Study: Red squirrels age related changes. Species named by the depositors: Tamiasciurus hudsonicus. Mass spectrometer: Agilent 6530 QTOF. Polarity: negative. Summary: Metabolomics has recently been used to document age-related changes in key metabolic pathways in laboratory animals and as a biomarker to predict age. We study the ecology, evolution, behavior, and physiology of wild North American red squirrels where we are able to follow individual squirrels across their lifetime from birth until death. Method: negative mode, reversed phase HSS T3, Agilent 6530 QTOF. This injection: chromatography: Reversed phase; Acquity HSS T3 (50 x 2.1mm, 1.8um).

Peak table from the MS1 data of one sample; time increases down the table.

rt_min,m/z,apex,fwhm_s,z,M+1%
1.12,147.028,4.6e3,5,-,-
1.12,332.952,3.4e3,7,-,-
1.12,174.975,2.9e3,5,-,-
1.12,224.982,1.6e3,4,-,-
1.12,236.970,1.5e3,6,-,-
1.12,185.006,1.4e3,6,-,-
1.13,135.030,1.8e3,5,-,-
1.14,157.011,4.6e3,14,-,-
1.14,433.016,2.3e3,15,1,17
1.15,208.975,2.5e3,13,-,-
1.15,280.987,1.5e3,5,-,-
1.16,146.982,4.0e3,13,-,-
1.16,314.069,2.2e3,35,-,-
1.16,185.055,1.5e3,6,-,-
1.17,164.948,3.5e3,13,-,-
1.17,329.036,1.8e3,16,-,-
1.17,205.035,1.6e3,5,-,-
1.19,240.043,2.3e3,3,1,20
1.19,315.048,1.4e3,3,-,-
1.21,243.062,1.7e3,8,-,-
1.21,213.004,1.4e3,5,-,-
1.21,164.011,2.9e3,5,-,-
1.21,197.807,1.9e3,11,-,-
1.21,195.811,1.7e3,11,-,-
1.22,185.993,8.3e3,6,1,12
1.22,196.022,6.4e3,6,-,-
1.22,342.041,3.9e3,6,-,-
1.22,257.077,2.8e3,4,-,-
1.23,85.030,4.6e3,11,-,-
1.23,247.986,4.6e3,5,-,-
1.23,187.995,3.1e3,7,-,-
1.23,308.096,1.9e3,6,1,23
1.23,133.050,1.8e3,8,-,-
1.26,115.003,1.8e3,4,-,-
1.26,259.008,1.6e3,15,-,-
1.28,225.061,3.2e3,43,-,-
1.30,151.026,8.8e3,5,1,7
1.30,160.060,4.4e3,5,-,-
1.31,155.014,3.0e3,4,-,-
1.31,191.143,1.9e3,4,-,-
1.31,316.040,1.5e3,7,-,-
1.31,239.022,1.6e3,5,-,-
1.32,199.071,3.8e3,7,-,-
1.33,216.092,1.7e3,4,-,-
1.34,248.053,8.9e3,9,1,14
1.34,383.122,6.4e3,5,1,22
1.34,216.042,4.8e3,7,-,-
1.34,236.970,3.7e3,5,-,-
1.34,300.017,3.2e3,8,-,-
1.34,185.006,3.0e3,5,-,-
1.34,240.023,2.8e3,6,-,-
1.34,188.055,2.0e3,3,-,-
1.34,258.951,1.4e3,5,-,-
1.35,238.025,7.9e3,7,-,-
1.35,174.978,6.3e3,6,-,-
1.35,361.089,4.1e3,5,1,22
1.35,257.030,3.8e3,2,-,-
1.35,320.074,3.5e3,4,1,20
1.35,331.028,2.3e3,5,-,-
1.35,176.975,2.2e3,6,-,-
1.35,218.039,2.0e3,5,-,-
1.35,360.129,1.8e3,6,-,-
1.35,441.081,1.7e3,6,-,-
1.35,315.044,1.7e3,12,-,-
1.36,73.030,5.1e3,5,-,-
1.36,306.080,2.9e3,5,-,-
1.36,463.149,2.5e3,4,1,29
1.37,219.080,4.5e3,5,1,14
1.37,255.058,1.4e3,6,-,-
1.38,244.065,1.9e3,5,-,-
1.38,341.032,1.9e3,5,-,-
1.39,289.067,7.9e3,6,1,16
1.39,205.035,3.0e3,7,-,-
1.40,260.024,5.0e3,5,-,-
1.40,229.067,3.4e3,4,-,-
1.40,347.109,3.4e3,4,1,20
1.40,333.094,1.6e3,5,-,-
1.43,197.028,2.0e3,3,-,-
1.44,849.470,1.6e3,4,1,53
1.45,147.029,1.0e4,5,1,5
1.48,267.098,2.1e3,6,-,-
1.49,247.041,1.4e3,6,-,-
1.51,221.066,8.3e3,4,-,-
1.51,188.003,4.8e3,8,-,-
1.51,232.029,3.4e3,5,-,-
1.51,324.103,1.4e3,12,-,-
1.52,216.037,2.5e3,13,-,-
1.52,130.189,2.1e3,10,-,-
1.52,255.962,1.5e3,4,-,-
1.52,92.928,1.5e3,23,-,-
1.53,160.998,1.1e4,13,-,-
1.53,217.030,1.1e4,13,-,-
1.53,256.116,5.8e3,11,-,-
1.53,162.995,3.8e3,14,-,-
1.53,154.920,2.3e3,24,-,-
1.53,338.180,1.7e3,8,1,24
1.53,120.013,1.6e3,13,-,-
1.54,197.066,4.1e3,10,-,-
1.54,177.034,3.1e3,12,-,-
1.54,311.136,2.3e3,5,-,-
